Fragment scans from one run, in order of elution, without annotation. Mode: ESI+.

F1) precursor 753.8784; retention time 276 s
#m/z	relative abundance
217.117	1.000
244.131	0.255
187.104	0.176
457.267	0.109
334.183	0.097
462.279	0.097
177.053	0.091
288.136	0.088
260.142	0.083
218.124	0.079
229.139	0.077
222.077	0.071
317.155	0.071
488.175	0.066

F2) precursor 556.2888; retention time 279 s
#m/z	relative abundance
201.122	1.000
229.119	0.217
260.196	0.197
129.102	0.193
136.076	0.133
380.143	0.113
202.126	0.092
391.237	0.086
279.100	0.083
392.176	0.077
493.227	0.064
86.097	0.064
120.079	0.061
183.108	0.059

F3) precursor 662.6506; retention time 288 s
#m/z	relative abundance
230.112	1.000
195.076	0.454
202.117	0.295
119.084	0.194
120.082	0.192
171.113	0.175
86.098	0.156
231.113	0.149
518.267	0.141
191.111	0.129
259.170	0.129
572.231	0.127
199.105	0.113
483.260	0.111

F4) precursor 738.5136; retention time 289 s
#m/z	relative abundance
399.260	1.000
738.508	0.338
400.265	0.209
512.348	0.149
401.259	0.081
227.181	0.077
607.412	0.065
268.164	0.056
608.434	0.056
229.156	0.052
136.076	0.051
381.250	0.046
340.256	0.043
116.072	0.038

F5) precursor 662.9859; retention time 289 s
#m/z	relative abundance
230.114	1.000
195.075	0.424
119.079	0.260
171.112	0.201
572.198	0.193
201.119	0.175
202.115	0.175
307.262	0.160
178.048	0.154
229.151	0.138
231.107	0.124
145.048	0.119
229.122	0.112
519.267	0.111

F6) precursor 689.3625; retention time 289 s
#m/z	relative abundance
192.066	1.000
187.107	0.986
159.113	0.388
316.149	0.352
480.276	0.281
126.023	0.241
632.384	0.240
689.353	0.229
120.083	0.216
365.220	0.154
146.063	0.135
622.048	0.131
633.369	0.131
200.138	0.121

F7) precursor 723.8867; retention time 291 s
#m/z	relative abundance
217.117	1.000
218.120	0.172
228.138	0.129
136.076	0.126
454.306	0.093
235.124	0.059
409.235	0.057
171.079	0.057
651.297	0.057
293.216	0.056
341.214	0.055
356.196	0.054
329.154	0.051
408.231	0.050

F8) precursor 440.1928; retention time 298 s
#m/z	relative abundance
177.055	1.000
325.106	0.240
145.030	0.223
307.100	0.142
265.145	0.114
291.138	0.086
178.057	0.085
146.032	0.064
351.084	0.051
117.035	0.049
110.069	0.049
308.101	0.046
326.109	0.041
217.124	0.039

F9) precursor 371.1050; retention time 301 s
#m/z	relative abundance
228.047	1.000
182.060	0.126
229.050	0.102
230.048	0.073
110.071	0.069
166.067	0.049
200.052	0.046
120.078	0.043
147.046	0.038
122.064	0.031
158.092	0.031
117.060	0.029
144.091	0.029
121.106	0.028

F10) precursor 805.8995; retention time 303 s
#m/z	relative abundance
362.172	1.000
363.173	0.211
215.101	0.209
261.159	0.201
262.146	0.162
803.435	0.156
475.259	0.155
317.145	0.147
187.108	0.124
215.148	0.108
531.159	0.103
717.317	0.103
276.130	0.102
494.225	0.100

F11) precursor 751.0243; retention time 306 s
#m/z	relative abundance
173.128	1.000
201.124	0.686
316.150	0.617
479.217	0.224
451.220	0.146
136.076	0.127
251.103	0.124
317.150	0.116
159.089	0.105
665.294	0.092
174.131	0.082
350.147	0.081
372.154	0.076
679.340	0.073

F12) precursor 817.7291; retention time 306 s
#m/z	relative abundance
201.123	1.000
173.127	0.606
316.152	0.572
451.214	0.181
479.207	0.181
159.094	0.143
665.301	0.141
207.064	0.122
638.314	0.112
480.217	0.105
136.077	0.098
440.371	0.096
452.251	0.094
491.257	0.088

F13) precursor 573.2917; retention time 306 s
#m/z	relative abundance
283.164	1.000
172.095	0.184
263.138	0.135
311.161	0.118
284.171	0.096
312.163	0.090
170.083	0.090
120.080	0.069
239.139	0.067
116.073	0.062
267.146	0.050
136.078	0.044
173.132	0.044
271.164	0.040

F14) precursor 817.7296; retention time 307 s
#m/z	relative abundance
316.149	1.000
173.127	0.843
201.122	0.773
479.215	0.454
317.151	0.219
451.212	0.176
665.287	0.147
202.126	0.144
174.133	0.130
159.089	0.115
637.302	0.103
452.221	0.087
251.100	0.072
465.167	0.071

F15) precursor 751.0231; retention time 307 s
#m/z	relative abundance
316.150	1.000
173.129	0.967
201.124	0.825
451.217	0.232
317.155	0.193
479.216	0.191
679.336	0.123
136.074	0.115
279.097	0.113
159.093	0.112
251.108	0.107
174.131	0.091
665.291	0.088
229.115	0.085

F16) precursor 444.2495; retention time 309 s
#m/z	relative abundance
138.091	1.000
251.173	0.351
122.059	0.286
140.108	0.169
207.149	0.155
139.094	0.101
235.140	0.101
179.152	0.078
166.087	0.067
120.079	0.065
110.070	0.055
165.096	0.046
94.066	0.046
81.053	0.043

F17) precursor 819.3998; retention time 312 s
#m/z	relative abundance
316.150	1.000
173.128	0.901
201.123	0.833
817.733	0.486
479.214	0.456
817.396	0.361
451.217	0.312
665.291	0.199
317.154	0.197
174.132	0.131
480.213	0.123
761.386	0.116
666.292	0.111
637.298	0.102

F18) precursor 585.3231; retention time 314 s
#m/z	relative abundance
216.104	1.000
329.185	0.758
357.178	0.149
217.108	0.126
330.185	0.105
136.075	0.099
229.158	0.086
233.162	0.084
331.193	0.079
110.074	0.077
218.155	0.077
558.007	0.070
199.097	0.064
284.165	0.063

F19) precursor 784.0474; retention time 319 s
#m/z	relative abundance
281.245	1.000
263.240	0.423
407.270	0.316
201.122	0.312
173.130	0.288
282.248	0.270
443.302	0.207
425.286	0.188
145.050	0.177
316.150	0.177
245.224	0.173
451.230	0.167
371.254	0.126
325.113	0.116

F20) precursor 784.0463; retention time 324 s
#m/z	relative abundance
173.127	1.000
316.148	0.826
201.122	0.753
479.223	0.222
451.222	0.142
317.154	0.114
778.399	0.110
665.300	0.101
136.075	0.092
174.131	0.092
202.125	0.082
159.091	0.075
379.287	0.066
666.301	0.065

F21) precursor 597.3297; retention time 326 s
#m/z	relative abundance
238.085	1.000
210.090	0.595
323.176	0.385
256.095	0.232
211.093	0.187
239.090	0.171
351.167	0.114
324.176	0.111
120.080	0.081
352.167	0.066
86.099	0.065
116.068	0.060
369.178	0.058
93.045	0.053

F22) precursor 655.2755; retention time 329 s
#m/z	relative abundance
655.276	1.000
129.100	0.064
159.094	0.051
258.159	0.051
292.119	0.045
543.275	0.042
181.096	0.041
173.087	0.040
187.149	0.040
189.095	0.040
303.196	0.040
652.358	0.037
128.109	0.037
136.075	0.037

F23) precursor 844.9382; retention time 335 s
#m/z	relative abundance
219.133	1.000
347.194	0.545
688.373	0.408
242.148	0.263
460.273	0.235
470.242	0.216
689.371	0.178
844.936	0.163
219.108	0.153
378.203	0.149
329.176	0.143
360.188	0.122
491.285	0.100
330.168	0.099

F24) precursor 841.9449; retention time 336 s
#m/z	relative abundance
219.134	1.000
347.195	0.701
688.372	0.457
378.207	0.404
265.118	0.273
491.289	0.263
360.201	0.216
242.153	0.215
230.114	0.175
329.184	0.159
690.370	0.153
213.157	0.146
460.275	0.140
379.204	0.139

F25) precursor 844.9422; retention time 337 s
#m/z	relative abundance
219.132	1.000
688.364	0.557
347.189	0.547
329.181	0.193
360.196	0.191
242.149	0.188
689.375	0.187
491.285	0.151
460.265	0.135
330.154	0.122
220.137	0.121
378.204	0.118
470.246	0.107
348.190	0.103

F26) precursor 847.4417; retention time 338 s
#m/z	relative abundance
219.133	1.000
347.190	0.554
688.377	0.478
329.174	0.448
414.159	0.389
317.186	0.327
246.147	0.286
470.236	0.182
220.136	0.178
242.148	0.168
330.175	0.166
689.376	0.166
86.098	0.156
101.072	0.152

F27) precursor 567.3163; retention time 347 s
#m/z	relative abundance
226.088	1.000
198.091	0.545
151.075	0.179
339.175	0.145
227.094	0.097
191.100	0.087
170.100	0.070
175.080	0.063
120.084	0.062
199.095	0.053
129.107	0.048
86.096	0.045
255.166	0.039
227.058	0.038

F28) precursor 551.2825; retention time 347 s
#m/z	relative abundance
151.075	1.000
191.109	0.228
217.085	0.198
175.072	0.166
247.101	0.123
123.121	0.084
255.110	0.073
165.090	0.071
193.161	0.068
175.100	0.064
205.131	0.062
136.062	0.062
152.080	0.060
217.125	0.059

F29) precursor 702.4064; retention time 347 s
#m/z	relative abundance
333.176	1.000
474.261	0.222
334.183	0.165
333.135	0.156
229.156	0.083
287.168	0.076
201.130	0.072
335.176	0.069
508.234	0.068
215.143	0.066
315.160	0.065
184.072	0.065
166.068	0.064
448.248	0.064

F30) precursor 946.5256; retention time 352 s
#m/z	relative abundance
263.135	1.000
462.236	0.500
525.298	0.393
716.394	0.391
569.344	0.387
315.165	0.374
229.155	0.358
577.294	0.350
412.221	0.337
541.338	0.252
116.070	0.240
428.251	0.225
526.304	0.202
438.239	0.183

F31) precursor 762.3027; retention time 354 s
#m/z	relative abundance
475.173	1.000
476.178	0.252
299.138	0.157
477.178	0.073
457.164	0.054
241.131	0.049
300.144	0.036
184.074	0.030
299.103	0.022
177.060	0.021

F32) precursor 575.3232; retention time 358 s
#m/z	relative abundance
271.179	1.000
299.174	0.313
158.096	0.171
319.179	0.167
272.183	0.151
172.117	0.126
124.110	0.103
320.186	0.085
229.153	0.078
412.247	0.072
399.244	0.071
300.175	0.063
400.249	0.055
109.099	0.054

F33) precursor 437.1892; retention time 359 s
#m/z	relative abundance
437.188	1.000
121.094	0.042
271.176	0.038
110.073	0.037
291.244	0.036
137.124	0.032
201.112	0.032
105.069	0.031
144.095	0.031
191.016	0.030
213.121	0.029
273.159	0.027

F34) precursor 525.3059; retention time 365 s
#m/z	relative abundance
184.077	1.000
269.164	0.476
185.082	0.166
116.071	0.058
269.129	0.056
298.165	0.048
200.201	0.042
120.080	0.042
159.093	0.042
186.081	0.041
196.140	0.040
142.107	0.039
225.029	0.039
203.112	0.039

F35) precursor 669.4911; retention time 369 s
#m/z	relative abundance
165.085	1.000
571.451	0.591
493.312	0.585
199.097	0.493
294.146	0.480
305.177	0.474
325.140	0.474
269.115	0.461
62.927	0.454
239.009	0.448
348.261	0.448
125.089	0.441
490.233	0.441
147.129	0.435

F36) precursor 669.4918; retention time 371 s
#m/z	relative abundance
669.488	1.000
165.098	0.096
622.032	0.061
293.206	0.054
497.269	0.042
161.098	0.041
474.223	0.038
494.322	0.038
280.228	0.038
139.111	0.036
371.213	0.033
161.056	0.033
242.123	0.032
243.128	0.032

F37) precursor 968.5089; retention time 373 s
#m/z	relative abundance
968.508	1.000
173.125	0.049
549.268	0.045
924.482	0.039
559.799	0.037
104.104	0.035
317.018	0.034
286.147	0.034
476.313	0.033
853.443	0.033
191.076	0.033
282.276	0.032
870.363	0.032
519.304	0.032

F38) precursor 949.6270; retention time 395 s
#m/z	relative abundance
184.073	1.000
496.335	0.984
497.332	0.202
496.270	0.086
185.077	0.062
518.305	0.047
498.342	0.045
462.288	0.039
478.320	0.033
469.261	0.024
313.245	0.023
385.138	0.022
643.325	0.022
95.099	0.021

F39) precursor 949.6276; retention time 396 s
#m/z	relative abundance
496.338	1.000
184.074	0.957
497.344	0.190
313.272	0.083
498.345	0.066
197.103	0.059
306.282	0.056
279.246	0.050
478.311	0.047
908.348	0.045
478.283	0.044
185.077	0.044
478.342	0.044
518.323	0.043

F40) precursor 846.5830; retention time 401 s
#m/z	relative abundance
518.321	1.000
459.244	0.382
104.108	0.274
519.339	0.268
460.256	0.087
518.236	0.086
496.334	0.083
520.319	0.081
237.129	0.061
306.277	0.055
521.326	0.054
206.055	0.053
184.076	0.052
215.134	0.050

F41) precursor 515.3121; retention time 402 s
#m/z	relative abundance
459.245	1.000
104.108	0.382
313.270	0.112
460.249	0.073
146.982	0.061
327.289	0.044

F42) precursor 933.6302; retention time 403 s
#m/z	relative abundance
496.338	1.000
497.342	0.271
184.072	0.149
104.106	0.080
498.345	0.075
478.330	0.026

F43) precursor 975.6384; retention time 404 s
#m/z	relative abundance
496.335	1.000
497.342	0.263
104.107	0.131
518.319	0.111
184.075	0.096
438.289	0.076
498.338	0.062
478.344	0.042
401.149	0.028
497.214	0.028
380.246	0.027
311.175	0.027
146.120	0.026
194.089	0.025

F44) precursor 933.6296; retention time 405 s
#m/z	relative abundance
496.340	1.000
184.072	0.252
497.343	0.139
104.105	0.098
498.346	0.080
478.325	0.042
438.294	0.034
519.317	0.031
339.291	0.027
185.077	0.026
479.339	0.026
461.279	0.026
284.289	0.025
109.099	0.023

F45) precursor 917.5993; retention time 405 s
#m/z	relative abundance
438.301	1.000
480.308	0.810
339.286	0.321
462.289	0.217
460.289	0.168
439.300	0.162
340.298	0.158
481.313	0.120
284.193	0.119
419.263	0.103
482.322	0.085
266.276	0.081
245.223	0.080
369.291	0.078

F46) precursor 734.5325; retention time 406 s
#m/z	relative abundance
438.298	1.000
266.282	0.500
439.296	0.267
284.293	0.256
420.279	0.128
184.071	0.065
155.009	0.061
267.283	0.050
142.027	0.046
364.258	0.044
198.055	0.034
285.297	0.033
266.240	0.032
439.242	0.032

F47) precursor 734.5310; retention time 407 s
#m/z	relative abundance
438.294	1.000
266.287	0.318
284.295	0.308
184.070	0.235
439.299	0.196
420.284	0.093
198.049	0.079
395.246	0.079
263.136	0.069
421.289	0.067
267.282	0.065
393.317	0.063
132.100	0.060
421.223	0.059

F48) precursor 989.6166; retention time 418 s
#m/z	relative abundance
464.314	1.000
341.302	0.298
465.317	0.175
526.310	0.154
421.271	0.146
342.317	0.100
292.303	0.096
527.313	0.088
548.301	0.081
508.290	0.070
522.374	0.057
354.303	0.055
523.378	0.055
464.245	0.054

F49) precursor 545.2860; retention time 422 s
#m/z	relative abundance
184.072	1.000
104.105	0.263
461.259	0.238
341.306	0.126
443.252	0.106
207.992	0.090
530.353	0.057
258.100	0.052
124.992	0.039
530.268	0.030
342.300	0.030
105.110	0.023
365.310	0.022
508.392	0.022

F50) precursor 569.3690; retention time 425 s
#m/z	relative abundance
123.045	1.000
147.040	0.331
375.320	0.320
137.056	0.215
483.248	0.183
219.064	0.161
458.333	0.142
376.334	0.139
189.057	0.130
465.230	0.128
190.060	0.117
393.331	0.116
124.936	0.112
149.133	0.097

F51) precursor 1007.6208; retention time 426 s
#m/z	relative abundance
341.304	1.000
482.326	0.409
342.309	0.182
548.301	0.143
526.294	0.088
483.340	0.084
104.102	0.076
235.103	0.072
431.283	0.069
237.130	0.063
363.205	0.060
395.328	0.060
502.341	0.060
163.113	0.055

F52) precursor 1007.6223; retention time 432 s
#m/z	relative abundance
482.319	1.000
524.371	0.469
526.294	0.347
184.071	0.300
341.304	0.298
464.326	0.227
483.326	0.223
526.378	0.175
527.295	0.171
484.331	0.141
525.380	0.127
342.304	0.092
482.270	0.092
1004.594	0.083

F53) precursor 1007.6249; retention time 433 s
#m/z	relative abundance
524.370	1.000
184.073	0.965
482.322	0.579
526.286	0.321
525.377	0.317
341.304	0.264
527.285	0.178
464.310	0.176
185.075	0.147
483.330	0.105
342.298	0.103
260.053	0.103
524.318	0.095
252.176	0.076

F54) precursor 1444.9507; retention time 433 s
#m/z	relative abundance
482.324	1.000
483.325	0.181
963.646	0.127
964.639	0.103
965.655	0.028
464.305	0.025
341.306	0.023
544.289	0.023
482.232	0.022

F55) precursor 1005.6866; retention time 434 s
#m/z	relative abundance
184.073	1.000
524.372	0.774
482.321	0.261
525.378	0.217
341.307	0.151
526.277	0.110
464.312	0.095
483.327	0.090
504.309	0.060
484.336	0.052
526.373	0.046
524.241	0.044
421.287	0.044
238.116	0.039

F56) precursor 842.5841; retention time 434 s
#m/z	relative abundance
546.353	1.000
487.279	0.270
547.356	0.247
146.980	0.124
488.282	0.114
548.354	0.113
184.073	0.073
104.109	0.035
488.182	0.031
544.336	0.027
225.072	0.024
546.232	0.023
245.125	0.021
280.172	0.021

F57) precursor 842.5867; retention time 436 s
#m/z	relative abundance
546.350	1.000
487.278	0.499
547.355	0.377
488.288	0.167
341.309	0.112
146.982	0.095
104.109	0.067
184.074	0.053
488.337	0.051
548.280	0.044
165.091	0.044
546.167	0.041
139.113	0.039
314.246	0.039

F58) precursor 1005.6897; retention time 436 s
#m/z	relative abundance
524.372	1.000
184.072	0.910
525.377	0.384
482.331	0.151
341.301	0.148
526.290	0.104
124.998	0.064
104.105	0.061
560.341	0.056
342.304	0.052
216.069	0.049
675.178	0.049
177.056	0.045
102.064	0.044

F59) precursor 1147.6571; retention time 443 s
#m/z	relative abundance
524.371	1.000
525.373	0.307
546.350	0.111
184.067	0.101
104.106	0.058
526.361	0.041
1112.644	0.035
524.302	0.033
547.343	0.032
546.291	0.029
657.355	0.025
566.403	0.023
482.697	0.021

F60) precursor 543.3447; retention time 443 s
#m/z	relative abundance
487.278	1.000
104.107	0.414
488.280	0.115
146.982	0.059
341.302	0.042
355.317	0.025
487.189	0.024

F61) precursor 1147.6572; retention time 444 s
#m/z	relative abundance
524.371	1.000
525.375	0.277
546.353	0.120
104.107	0.104
184.072	0.057
547.348	0.053
506.389	0.039
649.301	0.033
211.140	0.027
497.337	0.027

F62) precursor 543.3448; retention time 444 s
#m/z	relative abundance
487.278	1.000
104.108	0.477
488.277	0.094
341.298	0.062
146.979	0.048
487.208	0.042
86.095	0.029

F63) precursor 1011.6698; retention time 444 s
#m/z	relative abundance
546.356	1.000
547.354	0.362
524.375	0.172
487.279	0.106
105.110	0.092
184.073	0.074
293.185	0.073
546.268	0.067
548.360	0.063
343.159	0.052
167.075	0.051
183.039	0.048
146.982	0.045
488.284	0.045

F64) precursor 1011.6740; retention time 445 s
#m/z	relative abundance
546.356	1.000
547.359	0.336
524.370	0.166
104.111	0.116
548.369	0.103
488.269	0.082
184.079	0.081
487.283	0.067
546.297	0.064
87.101	0.061
635.348	0.052
717.848	0.052
550.371	0.050
548.295	0.048

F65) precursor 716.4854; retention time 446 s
#m/z	relative abundance
306.276	1.000
307.283	0.197
184.075	0.133
142.017	0.093
308.283	0.079
277.221	0.077
308.261	0.074
349.181	0.068
166.093	0.057
168.069	0.052
366.279	0.052
117.094	0.052
363.278	0.049
379.064	0.048

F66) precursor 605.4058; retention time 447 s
#m/z	relative abundance
165.091	1.000
166.096	0.178
184.072	0.112
151.076	0.064
141.017	0.052
341.115	0.047
487.282	0.045
137.099	0.045
430.368	0.045
104.106	0.034
267.993	0.032
302.075	0.029
217.088	0.029
235.175	0.027

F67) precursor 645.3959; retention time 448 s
#m/z	relative abundance
469.364	1.000
470.368	0.318
645.398	0.189
306.992	0.104
471.360	0.095
199.018	0.084
289.977	0.066
166.087	0.065
627.398	0.062
165.090	0.050
300.134	0.048
244.088	0.043
171.073	0.042
564.355	0.042

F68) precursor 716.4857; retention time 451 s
#m/z	relative abundance
306.277	1.000
307.284	0.286
184.070	0.244
306.229	0.118
575.498	0.104
433.311	0.076
142.025	0.074
125.076	0.069
181.103	0.068
399.261	0.068
250.247	0.061
279.232	0.060
518.242	0.060
389.285	0.057

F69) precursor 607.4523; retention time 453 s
#m/z	relative abundance
607.458	1.000
165.090	0.750
337.233	0.496
184.076	0.260
109.103	0.157
293.214	0.111
149.135	0.110
175.076	0.081
241.207	0.080
166.102	0.076
338.244	0.070
161.134	0.065
141.017	0.064
173.020	0.060

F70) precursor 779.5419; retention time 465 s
#m/z	relative abundance
401.265	1.000
184.073	0.283
402.268	0.236
403.272	0.051

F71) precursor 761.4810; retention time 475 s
#m/z	relative abundance
184.073	1.000
761.481	0.222
185.076	0.033

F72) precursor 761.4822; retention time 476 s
#m/z	relative abundance
184.073	1.000
761.488	0.232
185.076	0.057

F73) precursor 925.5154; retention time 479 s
#m/z	relative abundance
337.272	1.000
338.279	0.157
229.151	0.106
247.058	0.077
339.276	0.077
339.304	0.061
415.308	0.059
275.085	0.058
177.127	0.056
282.008	0.056
154.988	0.051
473.255	0.051
229.039	0.050

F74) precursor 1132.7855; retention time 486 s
#m/z	relative abundance
804.547	1.000
805.558	0.481
806.568	0.176
745.484	0.162
808.585	0.101
807.546	0.099
746.466	0.084
745.424	0.073
109.064	0.068
782.591	0.065
804.445	0.058
656.350	0.056
985.435	0.056
1119.672	0.054

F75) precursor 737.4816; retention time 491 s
#m/z	relative abundance
737.482	1.000
184.073	0.614
185.076	0.081
640.426	0.069
404.285	0.048
693.467	0.036
735.574	0.028
171.118	0.028
734.571	0.028
86.099	0.024
622.408	0.022
349.199	0.021
594.440	0.021
403.288	0.020

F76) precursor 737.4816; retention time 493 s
#m/z	relative abundance
737.482	1.000
184.072	0.544
640.432	0.057
185.079	0.047
719.468	0.033
641.438	0.028
693.453	0.028
403.279	0.027
86.099	0.023
404.279	0.023
594.431	0.018
186.077	0.016
622.409	0.014
286.124	0.013

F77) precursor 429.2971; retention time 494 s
#m/z	relative abundance
120.081	1.000
121.087	0.131
429.297	0.111
166.089	0.069
107.084	0.062
167.100	0.060
384.332	0.038
177.073	0.037
113.001	0.036
99.101	0.034
201.161	0.033
81.068	0.031
194.066	0.031
91.056	0.030

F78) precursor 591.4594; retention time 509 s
#m/z	relative abundance
591.459	1.000
293.206	0.356
321.240	0.313
184.070	0.161
322.243	0.061
151.075	0.052
294.220	0.034
104.086	0.033
155.060	0.033
121.064	0.033
166.131	0.032
345.196	0.032
262.107	0.029
487.341	0.029

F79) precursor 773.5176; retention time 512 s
#m/z	relative abundance
184.072	1.000
185.077	0.166
773.518	0.114
337.274	0.071
427.246	0.067
192.131	0.066
629.546	0.066
179.168	0.065
465.263	0.063
93.072	0.062
263.141	0.061
771.565	0.061
257.201	0.059
335.253	0.059

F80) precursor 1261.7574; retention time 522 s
#m/z	relative abundance
366.138	1.000
367.141	0.273
204.086	0.211
186.074	0.109
572.525	0.045
205.088	0.023
168.065	0.021
340.287	0.021
344.270	0.021

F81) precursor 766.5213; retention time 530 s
#m/z	relative abundance
184.073	1.000
185.074	0.114
766.516	0.101
125.002	0.098
627.528	0.075
98.986	0.056
205.151	0.056
214.168	0.052
173.122	0.051
239.233	0.050
177.110	0.048
388.206	0.048
397.183	0.048
764.537	0.048

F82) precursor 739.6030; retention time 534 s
#m/z	relative abundance
381.297	1.000
184.073	0.673
306.280	0.413
382.298	0.210
305.242	0.065
186.073	0.063
197.081	0.059
381.252	0.058
194.072	0.057
382.263	0.057
203.157	0.056
222.923	0.056
205.146	0.052
307.276	0.049

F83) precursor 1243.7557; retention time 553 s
#m/z	relative abundance
366.140	1.000
367.144	0.194
205.092	0.127
536.498	0.080
368.133	0.073
204.072	0.060
186.078	0.058
787.600	0.057
932.476	0.057
129.090	0.052
191.185	0.051

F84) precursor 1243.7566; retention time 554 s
#m/z	relative abundance
366.139	1.000
204.088	0.203
367.140	0.200
368.143	0.097
144.069	0.052
299.145	0.049
758.554	0.043
725.037	0.040
205.094	0.039
187.085	0.038
780.553	0.035

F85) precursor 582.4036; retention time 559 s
#m/z	relative abundance
299.137	1.000
286.127	0.404
300.140	0.159
227.117	0.074
145.101	0.050
159.118	0.048
173.129	0.043
211.088	0.039
504.358	0.038
271.108	0.037
287.134	0.035
269.101	0.035
157.103	0.034
208.140	0.033

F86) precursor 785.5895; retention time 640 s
#m/z	relative abundance
184.072	1.000
146.982	0.173
785.584	0.102
185.069	0.089
723.467	0.072
724.486	0.061
783.620	0.054
190.040	0.051
149.122	0.051
258.804	0.051
782.583	0.050
599.487	0.048
296.205	0.045
350.287	0.045

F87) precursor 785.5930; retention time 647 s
#m/z	relative abundance
184.073	1.000
785.601	0.222
146.979	0.106
599.510	0.083
783.565	0.080
782.571	0.068
117.094	0.056
725.466	0.055
340.180	0.055
166.050	0.050
619.456	0.047
191.127	0.046

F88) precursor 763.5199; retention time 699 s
#m/z	relative abundance
101.071	1.000
184.070	0.189
175.129	0.179
505.333	0.169
117.090	0.151
389.249	0.150
185.077	0.115
447.295	0.107
291.214	0.103
760.576	0.101
233.165	0.083
563.384	0.080
102.075	0.075
761.578	0.073

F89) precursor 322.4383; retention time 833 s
#m/z	relative abundance
110.071	1.000
140.081	0.466
183.152	0.410
147.112	0.323
277.137	0.321
86.099	0.320
112.088	0.319
167.116	0.312
212.141	0.307
115.051	0.297
181.094	0.292
84.083	0.284
115.088	0.254
282.150	0.232

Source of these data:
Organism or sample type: Mus musculus
Mass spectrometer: maXis
Background: antibiotic treated (ampicillin, vancomycin, neomycin, metronidazole)
Treatment: vehicle gavage
Extract: methanol-water (7:3)
Material: caecum
Method: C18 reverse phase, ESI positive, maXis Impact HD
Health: healthy
Dataset: Antibiotic Mice All Tissue
